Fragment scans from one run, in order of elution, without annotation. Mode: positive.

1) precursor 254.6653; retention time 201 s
        MZ Height [%]
=====================
    96.033         13
   127.002        100
   128.009         74
   129.017         20
   137.065         17
   139.004         34
   141.019         50
   169.041         20
   185.015         34
   216.059         46

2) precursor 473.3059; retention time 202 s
        MZ Height [%]
=====================
    84.991         38
    96.993         53
   109.066         22
   121.069         32
   127.008         24
   135.088         24
   219.191         23
   237.206         36
   311.246        100
   312.250         21

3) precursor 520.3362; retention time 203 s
        MZ Height [%]
=====================
    86.059         10
   104.074         17
   113.027          2
   124.970         14
   133.074          2
   184.049        100
   185.054          6
   186.055          2
   459.246          3
   520.341          5

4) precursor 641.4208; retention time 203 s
        MZ Height [%]
=====================
   121.069         52
   157.075         62
   165.065         92
   183.093         51
   203.121         62
   209.111         48
   215.123         63
   221.134         83
   549.354         97
   641.420        100

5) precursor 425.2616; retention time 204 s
        MZ Height [%]
=====================
   105.036         33
   109.068        100
   119.053         17
   135.051         41
   145.073         27
   157.074         21
   159.054         38
   173.069         16
   194.087         16
   227.124         21

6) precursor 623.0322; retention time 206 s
        MZ Height [%]
=====================
   393.962         17
   413.971         10
   415.965         15
   455.983         15
   475.990         25
   477.983         39
   540.003         99
   541.009         15
   558.016         27
   623.031        100

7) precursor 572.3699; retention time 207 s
        MZ Height [%]
=====================
    86.059          3
   104.073         16
   105.077          2
   124.970          5
   184.049        100
   185.055          3
   311.247          4
   349.224          3
   554.355          3
   572.371         11

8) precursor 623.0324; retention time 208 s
        MZ Height [%]
=====================
   331.941         13
   393.963         19
   413.971         14
   415.965         12
   455.984         12
   475.987         21
   477.985         33
   540.004         81
   558.013         26
   623.031        100

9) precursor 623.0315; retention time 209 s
        MZ Height [%]
=====================
   393.961         27
   413.971         13
   415.967         13
   455.981         20
   475.987         23
   477.984         41
   540.003         96
   541.008         12
   558.014         34
   623.031        100

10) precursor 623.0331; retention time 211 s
        MZ Height [%]
=====================
   331.944         13
   393.962         24
   413.971         21
   455.981         17
   475.991         27
   477.985         39
   540.003        100
   541.007         16
   558.015         28
   623.031         93

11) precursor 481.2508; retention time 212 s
        MZ Height [%]
=====================
    95.051          8
    98.949          7
   105.037          8
   109.067         10
   135.089          7
   154.984         15
   172.997          8
   235.188         10
   309.229        100
   310.232         18

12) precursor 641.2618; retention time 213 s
        MZ Height [%]
=====================
   539.222         28
   551.259         27
   571.253         40
   581.240         98
   582.242         41
   599.253         66
   605.277         28
   623.284         54
   624.265         28
   639.282        100

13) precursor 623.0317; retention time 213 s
        MZ Height [%]
=====================
   393.963         22
   413.967         15
   415.965         15
   455.980         15
   475.986         22
   477.982         39
   540.004        100
   558.016         41
   591.223         21
   623.031         96

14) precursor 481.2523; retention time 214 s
        MZ Height [%]
=====================
    95.050         15
    98.948         20
   109.067         13
   135.088          7
   147.091          7
   154.986         14
   172.996         16
   235.193          8
   309.229        100
   310.236         31

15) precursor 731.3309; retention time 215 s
        MZ Height [%]
=====================
   184.050        100
   516.210          6
   575.223          8
   580.267         18
   581.271         10
   607.253          9
   635.250         34
   636.254         16
   667.275         17
   668.284          8

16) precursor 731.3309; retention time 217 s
        MZ Height [%]
=====================
   184.050         45
   516.212         16
   575.226         22
   580.265         41
   581.271         20
   607.254         20
   635.250        100
   636.253         50
   667.278         29
   668.283         17

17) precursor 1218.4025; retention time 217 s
        MZ Height [%]
=====================
   532.172         24
   533.175         20
   549.175        100
   550.179         45
   551.179         22
   591.187         34
   592.190         18
   609.198         46
   610.200         27
   627.210         15

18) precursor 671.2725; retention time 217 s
        MZ Height [%]
=====================
   482.224         21
   509.214         14
   510.220         11
   541.241         12
   569.238         51
   570.241         18
   597.234         19
   612.260         10
   621.237         11
   671.271        100

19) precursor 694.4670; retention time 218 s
        MZ Height [%]
=====================
   109.067         11
   184.050        100
   185.053          7
   211.186          8
   521.455         61
   522.462         13
   593.170          8
   594.170          9
   653.265         11
   694.466          7

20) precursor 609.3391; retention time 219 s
        MZ Height [%]
=====================
   267.108          2
   520.241          3
   549.176          5
   549.254          5
   550.182          4
   550.246          2
   591.257          8
   606.432          2
   607.325          6
   609.340        100

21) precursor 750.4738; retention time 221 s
        MZ Height [%]
=====================
    86.059          4
   124.969          4
   184.050        100
   185.054          6
   359.249          2
   587.229         61
   588.229         24
   589.234          6
   607.439          2
   750.480          4

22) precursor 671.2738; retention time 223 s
        MZ Height [%]
=====================
   184.049          3
   513.173         11
   514.176          4
   557.236          3
   600.224          6
   615.245        100
   616.249         33
   617.247          7

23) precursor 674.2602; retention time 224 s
        MZ Height [%]
=====================
   184.050          8
   513.173          8
   514.173          4
   595.256         12
   600.218          5
   615.245        100
   616.248         50
   617.242         41
   618.243          9
   629.265          5

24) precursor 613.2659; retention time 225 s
        MZ Height [%]
=====================
   115.054        100
   116.038         26
   337.273         80
   338.256         34
   355.285         43
   569.260         25
   571.260         48
   610.279         25
   610.342         78
   611.352         27

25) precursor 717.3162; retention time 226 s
        MZ Height [%]
=====================
   184.050         14
   583.254         13
   598.279         15
   599.281         13
   625.265         18
   643.273         13
   653.262         13
   685.290         54
   686.291         24
   717.315        100

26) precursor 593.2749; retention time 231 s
        MZ Height [%]
=====================
   299.050          7
   491.241          7
   492.244          6
   505.224          5
   519.236         24
   520.237         14
   521.249          5
   533.246          8
   575.264          6
   593.273        100

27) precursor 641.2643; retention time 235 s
        MZ Height [%]
=====================
   495.234         35
   496.240         13
   523.233         20
   537.251         11
   554.249         17
   566.216         12
   581.239         27
   582.244         21
   639.286         14
   641.261        100

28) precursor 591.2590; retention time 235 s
        MZ Height [%]
=====================
   460.220         13
   461.227         12
   487.246          9
   505.220         10
   531.235         16
   532.241         12
   533.252         97
   534.255         32
   589.244         33
   591.259        100

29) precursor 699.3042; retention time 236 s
        MZ Height [%]
=====================
   515.204         29
   516.210         28
   550.252         44
   575.226         34
   581.275         32
   609.269         61
   635.249        100
   636.253         39
   669.290         77
   670.296         26

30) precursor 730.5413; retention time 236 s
        MZ Height [%]
=====================
   184.050        100
   597.273         12
   598.276          8
   627.317         12
   639.280          9
   657.293          9
   671.306         17
   672.313          9
   699.307         21
   700.310          8

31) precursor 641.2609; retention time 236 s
        MZ Height [%]
=====================
   479.241         14
   493.254         13
   523.229         10
   537.249         16
   551.263         17
   552.270        100
   553.274         45
   579.260         17
   607.253         12
   639.282         39

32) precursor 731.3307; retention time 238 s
        MZ Height [%]
=====================
   184.050        100
   185.052          7
   305.198         14
   589.424         36
   590.429         14
   597.272          7
   657.292          6
   699.306         21
   700.311          9
   731.332         20

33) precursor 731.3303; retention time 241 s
        MZ Height [%]
=====================
   184.050        100
   597.270         14
   598.275          8
   612.292          7
   613.303         11
   656.288         11
   657.291         10
   699.305         31
   700.308         12
   731.330         37

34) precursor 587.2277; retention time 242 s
        MZ Height [%]
=====================
   455.217          8
   482.204          6
   483.214         16
   484.218         11
   511.210         19
   512.211          6
   527.204         11
   543.237         14
   544.237          5
   587.228        100

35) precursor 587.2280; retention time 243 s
        MZ Height [%]
=====================
   455.215          8
   482.204          8
   483.212         17
   484.219         10
   511.210         16
   512.212          6
   527.208         10
   528.210          5
   543.237         14
   587.228        100

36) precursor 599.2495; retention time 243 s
        MZ Height [%]
=====================
   425.191         30
   451.206         13
   452.212         11
   484.244         17
   511.228         11
   512.237        100
   513.241         25
   539.227         85
   540.229         36
   599.250         50

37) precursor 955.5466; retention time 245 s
        MZ Height [%]
=====================
   593.273          4
   628.206          7
   645.220          5
   653.317         15
   654.316          7
   677.259          3
   705.355          8
   793.495          3
   953.534          4
   955.548        100

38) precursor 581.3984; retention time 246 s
        MZ Height [%]
=====================
   119.054         57
   151.048         53
   157.074         78
   165.065         80
   171.092         48
   183.093         58
   209.111         53
   221.132         67
   489.331        100
   581.398         91

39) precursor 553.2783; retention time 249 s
        MZ Height [%]
=====================
   109.030          6
   451.212          7
   509.289          6
   524.237          8
   535.265          9
   550.626         33
   551.265         25
   551.360          9
   551.628         21
   553.281        100

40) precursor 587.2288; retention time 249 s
        MZ Height [%]
=====================
   455.216          8
   483.213         18
   484.215          8
   500.216          6
   511.209         20
   512.216          5
   527.207         10
   543.234         13
   544.243          7
   587.229        100

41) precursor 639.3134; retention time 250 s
        MZ Height [%]
=====================
   519.235         36
   551.262        100
   552.267         60
   566.286         76
   567.296         30
   579.290         42
   580.266         43
   593.274         41
   607.254         24
   621.270         63

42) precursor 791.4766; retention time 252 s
        MZ Height [%]
=====================
   146.953          6
   184.050         22
   489.241         22
   490.244          3
   543.295         10
   544.295          6
   591.432          5
   613.421         13
   737.416          9
   791.476        100

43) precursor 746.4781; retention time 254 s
        MZ Height [%]
=====================
   146.954         90
   164.968          9
   541.426         31
   542.425         15
   563.407        100
   564.409         35
   565.414         10
   687.403         46
   688.410         22
   746.480         49

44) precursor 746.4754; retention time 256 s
        MZ Height [%]
=====================
   146.954         74
   184.050        100
   541.420         22
   563.405         58
   564.408         28
   687.402         19
   688.404         15
   743.472         40
   744.478         30
   746.475         40

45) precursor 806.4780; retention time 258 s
        MZ Height [%]
=====================
   120.935         20
   163.982         65
   184.050         61
   643.484         14
   665.456        100
   666.461         43
   667.465         14
   763.435         27
   764.433         17
   806.481         21

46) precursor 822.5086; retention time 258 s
        MZ Height [%]
=====================
   146.954         55
   184.049         38
   617.456         16
   618.458          7
   639.439        100
   640.441         44
   641.445         12
   763.436         32
   764.440         18
   822.512         28

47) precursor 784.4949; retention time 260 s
        MZ Height [%]
=====================
   163.983         14
   184.050        100
   307.212         29
   359.248         20
   641.457         17
   642.461         12
   643.471         29
   644.475         10
   739.432         10
   782.480         10

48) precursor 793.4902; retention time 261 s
        MZ Height [%]
=====================
   135.086          1
   184.048          5
   307.213          2
   469.278          1
   491.258         24
   492.262          6
   493.270          1
   543.291         10
   544.294          3
   793.491        100

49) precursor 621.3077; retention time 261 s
        MZ Height [%]
=====================
   393.961         15
   415.965         16
   455.981         28
   475.988         20
   477.984         46
   540.003        100
   541.008         14
   558.012         42
   561.286         15
   621.316         27

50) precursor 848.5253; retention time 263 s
        MZ Height [%]
=====================
   146.953         43
   164.965          6
   487.218          6
   643.476          8
   665.454        100
   666.459         39
   667.464          9
   789.451         43
   790.454         18
   848.526         36

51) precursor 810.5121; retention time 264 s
        MZ Height [%]
=====================
    91.018          7
   117.038          7
   119.054          7
   131.055         11
   354.269          7
   385.265         35
   386.268          8
   669.489        100
   670.492         47
   671.495         10

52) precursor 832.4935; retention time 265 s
        MZ Height [%]
=====================
   120.934         21
   163.983         51
   184.050         46
   185.054         27
   669.489         19
   691.471        100
   692.475         46
   789.453         37
   790.458         17
   832.495         33

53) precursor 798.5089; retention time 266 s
        MZ Height [%]
=====================
   146.954         65
   184.050         24
   309.229          7
   593.458         17
   615.439        100
   616.441         41
   617.447          9
   739.435         43
   740.439         20
   798.508         45

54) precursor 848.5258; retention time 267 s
        MZ Height [%]
=====================
   146.954         43
   184.049          9
   359.248          9
   643.468          7
   665.456        100
   666.462         42
   667.464         14
   789.445         38
   790.456         17
   848.527         36

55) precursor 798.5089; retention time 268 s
        MZ Height [%]
=====================
   146.954         69
   184.050         39
   593.456         14
   615.438        100
   616.442         43
   739.436         40
   740.439         18
   795.506         14
   796.509         10
   798.509         41

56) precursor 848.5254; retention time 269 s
        MZ Height [%]
=====================
    86.057         13
   146.954         46
   184.049         17
   665.455        100
   666.456         60
   667.456          9
   789.450         35
   790.454         22
   791.467         10
   848.522         43

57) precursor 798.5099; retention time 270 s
        MZ Height [%]
=====================
   146.954          6
   184.050        100
   185.052          3
   493.275          3
   615.439          8
   616.440          4
   739.436          4
   795.505         15
   796.511         11
   798.509          5

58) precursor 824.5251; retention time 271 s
        MZ Height [%]
=====================
   146.954         35
   184.050        100
   619.468          7
   641.455         54
   642.460         19
   765.450         20
   766.455         10
   821.604         16
   822.604         12
   824.522         19

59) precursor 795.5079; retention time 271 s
        MZ Height [%]
=====================
   146.955         44
   181.099          6
   184.049         25
   493.271         21
   543.294          7
   593.460          9
   615.438         79
   616.445         18
   739.437         37
   795.507        100

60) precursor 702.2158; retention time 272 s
        MZ Height [%]
=====================
   184.049         24
   223.044         35
   225.023         18
   284.995         31
   299.048         56
   355.060        100
   356.060         33
   357.058         21
   359.018         59
   371.092         22

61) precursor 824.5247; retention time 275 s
        MZ Height [%]
=====================
    86.059          8
   146.953         49
   184.050        100
   619.465         17
   641.454         74
   642.457         38
   643.466          7
   765.446         41
   766.454         12
   824.525         32

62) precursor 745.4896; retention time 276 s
        MZ Height [%]
=====================
   146.953         39
   184.051         22
   194.980         18
   491.265         19
   495.285         16
   543.442         15
   565.420         57
   566.424         17
   689.422         25
   745.489        100

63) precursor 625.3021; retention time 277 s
        MZ Height [%]
=====================
   463.208         12
   475.208          9
   491.202         22
   551.263         72
   552.266         26
   578.251         36
   579.255         12
   593.275         13
   622.029         17
   625.303        100

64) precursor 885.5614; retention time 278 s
        MZ Height [%]
=====================
   285.232          1
   311.239          2
   312.246          1
   609.270          1
   631.326          4
   657.350          6
   658.347          2
   723.501          2
   724.505          2
   885.560        100

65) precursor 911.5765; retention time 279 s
        MZ Height [%]
=====================
   311.243          1
   312.248          2
   495.292          1
   569.211          1
   628.246          1
   629.240          2
   657.347         12
   658.350          4
   749.515          1
   911.576        100

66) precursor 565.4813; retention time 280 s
        MZ Height [%]
=====================
    95.050          5
   121.069         11
   123.085          5
   135.087          6
   237.202         10
   310.296          6
   311.245        100
   312.248         28
   547.466         11
   548.476          6

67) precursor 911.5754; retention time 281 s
        MZ Height [%]
=====================
   311.244          4
   495.286          2
   629.226          4
   642.455          2
   657.347         17
   658.352          3
   765.450          2
   766.463          3
   909.665          3
   911.578        100

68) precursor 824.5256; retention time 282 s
        MZ Height [%]
=====================
    86.060          5
   146.953         11
   184.049        100
   185.052          5
   619.471          5
   641.454         26
   642.458         10
   765.451          8
   766.454          6
   824.519          7

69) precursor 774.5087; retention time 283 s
        MZ Height [%]
=====================
   146.954         27
   184.049        100
   569.454          7
   591.437         35
   592.442         11
   715.436         19
   716.440          9
   771.501          9
   772.513          7
   774.506         19

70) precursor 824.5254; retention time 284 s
        MZ Height [%]
=====================
   124.970          3
   146.953         11
   184.050        100
   185.054          2
   619.476          4
   641.456         18
   642.457          7
   765.457          7
   766.444          4
   824.526          5

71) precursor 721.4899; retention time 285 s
        MZ Height [%]
=====================
   184.050         17
   469.274          7
   470.277          4
   493.274         23
   494.277          6
   495.268          9
   551.328         10
   607.387          6
   663.454          3
   721.489        100

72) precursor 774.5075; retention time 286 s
        MZ Height [%]
=====================
   146.954         36
   184.050        100
   185.052          8
   311.246         32
   312.249         10
   461.199          6
   591.440         44
   592.438         23
   715.433         26
   774.507         20

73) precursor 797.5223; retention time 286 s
        MZ Height [%]
=====================
   146.952          2
   184.050         25
   311.246          2
   495.289         19
   496.291          6
   543.290          8
   544.294          2
   615.443          2
   739.430          2
   797.521        100

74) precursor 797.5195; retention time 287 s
        MZ Height [%]
=====================
   146.952         10
   184.050        100
   495.289         15
   496.293          7
   543.299          5
   615.446          9
   617.457          7
   739.433          6
   795.552          5
   797.523         44

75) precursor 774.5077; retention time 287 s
        MZ Height [%]
=====================
   146.954         29
   184.049        100
   185.051          4
   569.456         14
   591.437         42
   592.440         25
   593.441          4
   715.436         19
   716.433          9
   774.508         24

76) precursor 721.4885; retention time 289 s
        MZ Height [%]
=====================
   184.049         23
   469.272         19
   470.270          4
   493.272         32
   494.273          5
   495.260          6
   549.484          5
   551.329         10
   607.390          6
   721.489        100

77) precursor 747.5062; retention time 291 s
        MZ Height [%]
=====================
   124.969          2
   146.953          4
   184.050        100
   493.273         25
   494.281          4
   495.288         10
   496.299          3
   565.421          5
   689.422          2
   747.506         99

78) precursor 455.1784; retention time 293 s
        MZ Height [%]
=====================
   137.026          5
   152.931          7
   207.079          5
   209.065          5
   455.179        100

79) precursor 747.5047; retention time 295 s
        MZ Height [%]
=====================
   146.954          4
   184.049         30
   301.048          2
   491.257         20
   492.261          8
   495.271          2
   497.304         12
   498.308          2
   565.425          3
   747.503        100

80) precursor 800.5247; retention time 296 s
        MZ Height [%]
=====================
   146.954         79
   184.049         29
   311.246         11
   595.469         21
   617.454        100
   618.456         38
   619.457         11
   741.451         44
   742.451         20
   800.525         53

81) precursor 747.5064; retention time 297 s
        MZ Height [%]
=====================
   146.950          8
   184.050        100
   194.983          7
   267.108          4
   497.304          4
   543.440          7
   565.427          8
   691.418          4
   745.477          5
   747.504         27

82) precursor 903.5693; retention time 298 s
        MZ Height [%]
=====================
   503.240         14
   537.248         17
   538.252         40
   565.242         38
   566.248         15
   607.259         24
   625.266        100
   626.268         44
   885.559         26
   903.570         70

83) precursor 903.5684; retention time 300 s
        MZ Height [%]
=====================
   537.245         24
   538.254         45
   539.256         18
   565.243         36
   566.248         19
   607.253         18
   625.266        100
   626.268         37
   885.562         23
   903.570         59

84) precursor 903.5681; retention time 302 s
        MZ Height [%]
=====================
   537.247         21
   538.254         35
   539.256         17
   565.244         36
   566.244         17
   607.255         19
   625.266        100
   626.269         34
   885.556         22
   903.569         70

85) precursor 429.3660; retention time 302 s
        MZ Height [%]
=====================
   137.068         19
   149.069         21
   163.088         24
   165.065        100
   166.068         18
   177.066         28
   191.082         21
   205.100         29
   219.116         10
   429.365         12

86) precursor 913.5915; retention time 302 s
        MZ Height [%]
=====================
   311.250          2
   313.257          1
   314.278          2
   657.354          8
   658.352          3
   659.367          6
   660.370          1
   751.545          3
   752.537          2
   913.590        100

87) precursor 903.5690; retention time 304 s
        MZ Height [%]
=====================
   537.245         21
   538.255         44
   539.259         14
   565.242         40
   607.255         20
   625.267        100
   626.269         42
   885.560         24
   886.562         15
   903.568         71

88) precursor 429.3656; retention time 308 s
        MZ Height [%]
=====================
   149.069         14
   163.086         15
   165.065        100
   166.069          8
   175.087          6
   177.066         16
   191.084         21
   205.101         18
   219.119         10
   429.364         10

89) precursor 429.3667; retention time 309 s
        MZ Height [%]
=====================
   149.069         16
   163.086         19
   165.066        100
   166.069         10
   175.087          7
   177.067         17
   191.084         19
   205.101         19
   219.118          9
   429.366          9

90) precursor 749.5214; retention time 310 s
        MZ Height [%]
=====================
   146.954         15
   184.050         26
   495.291         24
   496.291          8
   545.456          6
   546.458          4
   567.439         15
   568.445          6
   691.433          9
   749.523        100

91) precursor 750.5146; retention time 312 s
        MZ Height [%]
=====================
   146.954         63
   184.049         48
   493.275         28
   497.306         15
   545.457         30
   567.436         44
   568.442         21
   691.434         35
   692.438         13
   750.519        100

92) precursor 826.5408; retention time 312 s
        MZ Height [%]
=====================
   146.954         66
   184.050         16
   621.485         21
   622.489         10
   643.471        100
   644.470         23
   645.467          9
   767.465         31
   768.467         28
   826.539         41

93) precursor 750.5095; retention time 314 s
        MZ Height [%]
=====================
   146.954        100
   184.050         93
   493.270         10
   545.453         40
   546.460         10
   567.437         90
   568.441         25
   691.433         50
   692.433         14
   750.515         62

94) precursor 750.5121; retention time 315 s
        MZ Height [%]
=====================
   146.954         61
   184.050         49
   493.274         26
   494.280         12
   497.306         26
   545.456         24
   567.437         42
   568.441         18
   691.435         34
   750.519        100

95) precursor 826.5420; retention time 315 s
        MZ Height [%]
=====================
   146.954         87
   184.052         30
   465.232         11
   621.493         13
   643.473        100
   644.474         58
   645.480         15
   767.472         47
   768.465         17
   826.541         62

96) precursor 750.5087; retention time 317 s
        MZ Height [%]
=====================
    86.060          9
   146.955        100
   184.049         55
   545.459         34
   546.462         11
   567.436         73
   568.439         32
   691.436         41
   692.430         25
   750.516         59

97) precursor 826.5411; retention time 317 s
        MZ Height [%]
=====================
   146.954         49
   164.970          9
   184.050         18
   621.488         21
   643.470        100
   644.473         39
   645.475         18
   767.468         44
   768.477         21
   826.545         51

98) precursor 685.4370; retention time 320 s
        MZ Height [%]
=====================
   123.087          8
   163.982          8
   207.078          6
   323.140          6
   365.183          6
   521.463          9
   547.469         10
   683.424         12
   683.563          5
   685.440        100

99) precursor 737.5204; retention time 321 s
        MZ Height [%]
=====================
   194.983          3
   198.951          2
   225.204          2
   299.240          2
   311.247          4
   483.287         13
   484.292          3
   495.289         19
   496.285          6
   737.520        100

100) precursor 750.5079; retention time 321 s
        MZ Height [%]
=====================
   146.954         94
   184.051         65
   545.453         35
   546.458         18
   567.436        100
   568.438         33
   569.443          9
   691.431         52
   692.431         25
   750.510         56

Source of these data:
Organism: Pseudo-nitzschia multistriata
Instrument: impact HD
Preparation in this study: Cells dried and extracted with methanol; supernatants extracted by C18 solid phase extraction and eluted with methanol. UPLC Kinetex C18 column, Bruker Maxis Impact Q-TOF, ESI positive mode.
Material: cells (endometabolome)
Data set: Pseudo-nitzschia multistriata
Keywords: Pseudo-nitzschia, Natural Products, Endometabolome, Exometabolome
